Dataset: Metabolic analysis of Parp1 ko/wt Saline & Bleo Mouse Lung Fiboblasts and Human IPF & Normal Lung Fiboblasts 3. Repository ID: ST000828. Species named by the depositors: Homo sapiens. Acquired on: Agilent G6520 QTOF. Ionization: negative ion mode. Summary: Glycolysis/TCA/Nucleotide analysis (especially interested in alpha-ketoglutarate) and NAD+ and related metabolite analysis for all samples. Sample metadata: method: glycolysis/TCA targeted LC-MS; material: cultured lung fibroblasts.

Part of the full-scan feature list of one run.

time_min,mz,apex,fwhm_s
30.64,994.028,7.0e2,18
30.64,968.993,6.4e2,9
30.64,347.008,6.1e2,22
30.64,882.026,5.2e2,11
30.66,331.918,4.7e2,31
30.69,1007.998,1.1e3,51
30.69,271.084,7.4e2,19
30.69,487.296,5.2e2,11
30.69,1043.033,5.0e2,16
30.71,336.897,1.0e3,71
30.71,969.007,5.9e2,5
30.72,989.003,5.2e2,18
30.72,233.923,4.7e2,9
30.74,176.987,8.5e2,45
30.74,303.230,5.0e2,7
30.74,152.936,4.9e2,11
30.76,171.099,5.4e2,15
30.76,416.086,5.3e2,23
30.77,999.009,7.8e2,26
30.77,195.030,7.0e2,24
30.77,1006.976,4.8e2,21
30.77,757.978,4.7e2,19
30.79,311.911,5.4e2,7
30.82,867.000,5.5e2,28
30.82,292.889,4.8e2,14
30.84,725.520,5.7e2,10
30.84,146.025,5.1e2,9
30.84,416.092,4.6e2,10
30.86,211.063,6.3e2,10
30.87,130.088,9.3e2,21
30.87,332.914,6.6e2,22
30.89,274.053,6.3e2,40
30.89,593.971,5.8e2,14
30.89,858.975,5.0e2,18
30.91,417.077,6.5e2,16
30.92,272.885,4.7e2,4
30.94,121.033,9.5e2,34
30.94,209.067,7.5e2,26
30.94,129.094,4.7e2,11
30.96,199.169,8.6e2,17
